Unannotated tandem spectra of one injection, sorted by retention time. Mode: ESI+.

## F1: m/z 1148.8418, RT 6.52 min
184.0729: 10
721.4781: 5
758.5649: 100
759.5696: 20
780.5484: 45
781.5507: 27
782.5656: 17
1148.8379: 39

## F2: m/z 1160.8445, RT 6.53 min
184.0732: 20
597.4818: 3
718.5849: 4
721.4749: 8
745.4778: 4
758.5690: 100
759.5710: 32
760.5808: 3
771.5732: 4
780.5504: 81
781.5518: 41
782.5679: 52
783.5762: 14
784.5824: 9
804.5467: 37
805.5555: 21
806.5703: 16
1160.8429: 99

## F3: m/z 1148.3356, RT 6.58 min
184.0720: 14
597.4872: 3
717.5867: 4
718.5880: 4
721.4706: 7
746.5700: 4
758.5657: 100
759.5552: 9
780.5460: 92
781.5474: 7
782.5770: 5
783.5752: 3
1148.3317: 58

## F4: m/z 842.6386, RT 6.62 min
184.0730: 15
784.5801: 100

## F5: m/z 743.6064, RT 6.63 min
184.0727: 39
601.5135: 7
602.5205: 100

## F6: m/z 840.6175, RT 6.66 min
184.0734: 16
782.5656: 100

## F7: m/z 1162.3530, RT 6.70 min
184.0733: 16
731.6063: 3
758.5638: 100
759.5705: 21
760.5717: 6
766.5765: 3
780.5527: 13
781.5575: 12
782.5630: 30
783.5712: 4
784.5808: 32
785.5770: 8
806.5687: 8
807.5630: 7
808.5802: 30
1162.3433: 29

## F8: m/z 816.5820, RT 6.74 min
184.0729: 37
758.5657: 100
816.5908: 90

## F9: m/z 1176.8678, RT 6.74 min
184.0734: 17
758.5653: 25
759.5730: 14
760.5710: 6
782.5615: 3
784.5822: 100
785.5837: 64
786.5931: 8
787.5730: 5
808.5801: 8
809.5898: 11
810.5936: 13
811.5815: 4
811.6151: 5

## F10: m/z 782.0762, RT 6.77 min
184.0731: 100
185.0759: 3
598.4862: 5
722.4813: 5
758.5664: 8
759.5703: 14
760.5743: 15
761.5765: 9
762.5834: 4
780.5462: 5

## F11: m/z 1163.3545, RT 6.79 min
184.0731: 16
742.5785: 3
758.5658: 67
759.5697: 20
760.5717: 6
766.5692: 6
782.5601: 6
783.5703: 6
784.5821: 100
785.5826: 15
808.5745: 5
809.5870: 4
810.5934: 6
1163.3416: 22

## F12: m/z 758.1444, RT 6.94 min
184.0730: 100

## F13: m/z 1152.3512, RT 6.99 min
184.0728: 15
734.5704: 7
758.5571: 6
759.5729: 4
760.5829: 100
761.5876: 28
762.5903: 6
768.6010: 4
782.5634: 19
783.5504: 7
783.5741: 11
784.5809: 39
785.5777: 4
810.6054: 4
1152.3647: 38

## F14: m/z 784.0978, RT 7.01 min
184.0730: 100

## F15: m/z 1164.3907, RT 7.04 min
184.0732: 25
734.5417: 4
742.5737: 5
756.5552: 4
758.5698: 54
760.5818: 100
761.5881: 24
762.5906: 6
768.5896: 4
772.5782: 5
772.6122: 7
773.5990: 4
782.5681: 32
783.5588: 10
784.5688: 9
785.5914: 4
786.5701: 6
786.6082: 14
808.5777: 16
810.5922: 54
811.5782: 5
811.6084: 7

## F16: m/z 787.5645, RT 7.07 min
124.9996: 6
184.0723: 100
185.0756: 41
785.0813: 8

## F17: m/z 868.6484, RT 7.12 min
184.0728: 13
810.5955: 100
868.6414: 19

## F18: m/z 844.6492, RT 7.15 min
184.0729: 17
786.5964: 100

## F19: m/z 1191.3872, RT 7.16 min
184.0724: 10
760.5803: 6
786.5975: 100
787.6031: 18
788.6057: 4
808.5806: 10
809.5842: 10
810.5951: 53
811.6000: 9
1191.3826: 14

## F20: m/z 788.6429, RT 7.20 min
124.9998: 4
184.0725: 100
185.0759: 47
186.0775: 20
786.0830: 7

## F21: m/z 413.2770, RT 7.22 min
319.1957: 100
320.1847: 6
320.1980: 41
323.2249: 16
337.2080: 8

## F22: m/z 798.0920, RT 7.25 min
124.9996: 4
184.0729: 100
185.0767: 5
625.5125: 7
626.5156: 4
749.5029: 8
750.5113: 5
786.5944: 43
787.6041: 34
798.0861: 13

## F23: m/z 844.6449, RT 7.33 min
184.0731: 16
786.5981: 100

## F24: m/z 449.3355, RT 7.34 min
59.0629: 100
449.3407: 100

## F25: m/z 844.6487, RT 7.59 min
184.0729: 15
784.5790: 5
785.5344: 5
786.5952: 100

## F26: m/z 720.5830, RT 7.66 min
184.0729: 21
579.5333: 70
720.5731: 100

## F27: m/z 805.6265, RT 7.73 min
184.0729: 100
185.0759: 5
237.0792: 9
335.3306: 6
385.2717: 23
386.2772: 23
420.3202: 6
421.3101: 5
421.3381: 6
622.4908: 7
664.5628: 6
746.4790: 3
746.5843: 6
747.6044: 77
762.6010: 3
776.0516: 8
784.5732: 6
788.6009: 13
788.6442: 4
789.6166: 8
800.6718: 7
803.0575: 8

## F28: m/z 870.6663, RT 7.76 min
184.0730: 13
810.5940: 4
811.5565: 7
812.6099: 100

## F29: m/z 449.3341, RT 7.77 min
59.0622: 100
59.0825: 6
419.2970: 5
419.3144: 5
419.8217: 10

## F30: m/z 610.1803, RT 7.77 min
73.0487: 2
147.0637: 2
221.0811: 9
267.0022: 3
281.0494: 6
313.2751: 3
326.9709: 3
355.0688: 45
359.0439: 1
400.9850: 10
415.0329: 4
575.4998: 6
577.1144: 2
577.1432: 2
610.1868: 100

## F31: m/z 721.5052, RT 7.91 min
59.0626: 6
184.0726: 9
185.0764: 1
579.5272: 1
580.5367: 15
721.5037: 100

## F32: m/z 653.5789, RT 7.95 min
59.0620: 29
556.4525: 3
582.5723: 2
653.5828: 100

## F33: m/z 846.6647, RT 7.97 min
184.0730: 17
788.6133: 100

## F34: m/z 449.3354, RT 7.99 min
59.0623: 89
162.9445: 3
410.3127: 4
419.3126: 23
449.3357: 100

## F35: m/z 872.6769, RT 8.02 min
184.0726: 19
813.6826: 3
814.6718: 100

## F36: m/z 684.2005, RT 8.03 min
147.0652: 2
207.0318: 3
221.0837: 7
266.9982: 3
281.0506: 4
295.1039: 2
341.0164: 23
355.0699: 17
359.0276: 2
400.9841: 3
429.0874: 39
445.1153: 1
475.0035: 1
489.0551: 2
684.1985: 100

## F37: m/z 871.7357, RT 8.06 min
184.0730: 21
813.6788: 100
871.7284: 16

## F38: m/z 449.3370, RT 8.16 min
59.0618: 100
419.3133: 13

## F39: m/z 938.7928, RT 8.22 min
149.0224: 16
167.0352: 6
261.1487: 5
279.1594: 7
391.2826: 100
408.3110: 4
419.3499: 21
475.4147: 30
531.4725: 6
548.5032: 56
851.6735: 5

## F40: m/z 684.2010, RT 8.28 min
147.0654: 1
207.0320: 2
221.0838: 5
266.9984: 2
281.0502: 3
295.1024: 1
341.0169: 17
355.0690: 11
359.0287: 2
400.9841: 2
429.0873: 28
475.0025: 1
489.0553: 1
684.1998: 100

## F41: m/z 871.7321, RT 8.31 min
184.0730: 18
811.6503: 7
813.6814: 100
871.7444: 33

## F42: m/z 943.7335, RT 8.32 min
413.2648: 100
414.2666: 7
553.4560: 33
943.7297: 56

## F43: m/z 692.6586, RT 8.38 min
59.0630: 17
184.0695: 2
193.1948: 2
342.9623: 3
369.3276: 2
417.8105: 2
426.3191: 3
427.3219: 6
553.4457: 4
577.5012: 2
577.5267: 4
616.6119: 7
657.5990: 3
692.6574: 100

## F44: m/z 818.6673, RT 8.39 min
184.0730: 19
185.0740: 2
186.0788: 1
652.6022: 2
759.5209: 2
760.5691: 14
760.6011: 3
764.5786: 1
764.6034: 1
776.5847: 2
801.6752: 7
801.7026: 2
802.6755: 1
807.6887: 1
809.6565: 2
811.6625: 1
812.6540: 1
813.6805: 7
814.6589: 1
814.7032: 1
818.6577: 100

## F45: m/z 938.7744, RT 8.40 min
149.0227: 19
149.0606: 3
167.0331: 5
167.0708: 3
261.1475: 5
279.1596: 8
391.2832: 100
408.3106: 3
419.3532: 19
475.4123: 31
531.4728: 9
548.5009: 56
851.6583: 9
938.7688: 24

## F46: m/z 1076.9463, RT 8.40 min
149.0599: 4
167.0713: 3
419.3506: 28
475.4120: 61
529.4581: 21
531.4726: 17
548.5011: 100
835.6641: 4
1076.9502: 14

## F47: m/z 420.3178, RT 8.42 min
162.9473: 5
284.9689: 6
309.0514: 2
313.0061: 41
325.0403: 55
355.0781: 2
385.3560: 2
403.1513: 5
403.3582: 5
411.3145: 17
420.3229: 100

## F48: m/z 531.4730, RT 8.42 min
59.0618: 8
105.0032: 24
147.0438: 12
148.0432: 13
148.0544: 8
149.0568: 36
165.0538: 37
166.0591: 78
167.0570: 43
167.0708: 20
203.1074: 41
221.1174: 25
222.1154: 41
259.1653: 36
259.1752: 16
260.1715: 100
261.1729: 43
419.3524: 93
475.4136: 60

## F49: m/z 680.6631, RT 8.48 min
59.0620: 21
495.2645: 6
551.3246: 6
604.5950: 1
607.3856: 6
622.6061: 1
663.4509: 26
680.6609: 100

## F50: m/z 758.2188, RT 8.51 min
147.0652: 2
149.0445: 1
184.0733: 1
207.0322: 2
221.0840: 6
266.9990: 1
281.0514: 24
295.1039: 2
299.0614: 3
326.9656: 2
341.0179: 12
355.0701: 10
359.0281: 1
415.0363: 9
429.0886: 16
475.0037: 1
503.1071: 22
741.1898: 1
758.2171: 100

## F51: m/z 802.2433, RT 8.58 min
59.0627: 9
125.0004: 3
184.0733: 75
802.2431: 100

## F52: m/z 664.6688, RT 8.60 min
59.0653: 15
124.9720: 1
278.2829: 7
279.2852: 12
440.1974: 2
495.2625: 6
496.2397: 4
496.2711: 2
517.4654: 1
552.3328: 3
606.4203: 1
608.3859: 13
628.6315: 2
629.5068: 16
629.5377: 20
646.5811: 4
646.6090: 7
646.6399: 19
647.5490: 33
647.6385: 5
647.6719: 12
664.6667: 100

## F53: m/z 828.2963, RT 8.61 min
88.1125: 16
125.0000: 7
184.0733: 100
185.0762: 11
601.6135: 4
619.6272: 5
632.6294: 4
633.6354: 4
779.5751: 5
780.5448: 4
798.6216: 26
816.0125: 4
828.2945: 48

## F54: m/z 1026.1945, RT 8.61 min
221.0840: 3
281.0498: 1
355.0705: 1
400.9869: 1
474.9983: 1
534.9667: 3
549.0226: 1
594.9207: 2
608.9814: 2
654.8981: 1
668.9438: 2
683.0061: 2
728.9248: 4
742.9695: 7
757.0228: 2
816.9924: 11
831.0471: 5
905.0560: 26
993.1331: 32
1009.1268: 1
1009.1739: 9
1026.1844: 100

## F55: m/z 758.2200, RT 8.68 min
147.0651: 2
149.0416: 1
184.0728: 3
207.0316: 2
221.0834: 3
266.9972: 1
281.0509: 16
295.0994: 1
299.0616: 2
326.9628: 1
341.0165: 7
355.0677: 6
359.0255: 1
415.0350: 7
429.0871: 9
475.0018: 1
503.1057: 16
741.1735: 1
758.2173: 100

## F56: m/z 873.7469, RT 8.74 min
184.0725: 15
654.6175: 4
778.5989: 5
786.6111: 3
814.5828: 6
815.6927: 100
873.7372: 21

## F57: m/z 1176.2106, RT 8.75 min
221.0825: 2
668.9501: 3
742.9666: 4
837.6733: 2
876.9514: 8
890.9993: 6
965.0284: 34
1053.0933: 71
1069.1272: 69
1127.1095: 3
1141.1666: 4
1159.1781: 13
1176.1976: 100

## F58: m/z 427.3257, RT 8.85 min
118.9228: 1
162.9464: 10
185.1049: 2
222.0197: 4
240.0337: 4
262.9778: 7
264.2628: 6
264.2782: 3
324.3246: 4
337.8552: 5
418.3210: 32
427.3295: 100

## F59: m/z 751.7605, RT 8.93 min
88.1136: 13
89.1141: 4
102.1281: 32
264.2681: 5
632.6237: 2
632.6495: 5
634.6061: 5
710.3726: 2
710.3983: 10
751.7538: 100

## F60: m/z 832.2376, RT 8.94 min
147.0656: 1
207.0316: 1
221.0845: 7
266.9994: 2
281.0517: 12
295.1033: 1
299.0619: 1
341.0178: 4
355.0702: 38
400.9836: 1
415.0363: 5
429.0884: 7
503.1065: 7
577.1238: 3
815.2132: 2
832.2360: 100

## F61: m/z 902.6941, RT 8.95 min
88.1129: 2
184.0731: 10
719.6205: 1
815.6958: 16
842.6129: 1
843.5843: 1
843.6138: 2
902.6917: 100

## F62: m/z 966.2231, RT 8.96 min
184.0717: 6
221.0850: 7
460.9494: 3
534.9487: 2
534.9675: 4
549.0144: 2
594.9466: 7
608.9985: 3
668.9473: 2
683.0122: 9
697.0516: 2
757.0348: 8
771.0704: 9
845.0594: 8
845.0719: 2
845.0965: 12
878.6968: 57
878.7386: 2
879.7008: 10
933.1678: 36
949.1872: 14
966.2227: 100

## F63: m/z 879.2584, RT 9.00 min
59.0623: 5
124.9986: 3
184.0726: 78
185.0762: 4
879.2575: 100

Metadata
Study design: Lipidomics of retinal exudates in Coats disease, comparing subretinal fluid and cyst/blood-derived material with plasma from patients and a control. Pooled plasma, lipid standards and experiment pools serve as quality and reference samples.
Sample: method: positive mode; run type: pooled QC
Dataset: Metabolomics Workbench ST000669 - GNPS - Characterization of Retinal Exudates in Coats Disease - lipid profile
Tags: Metabolomics Workbench, ST000669, MS analysis
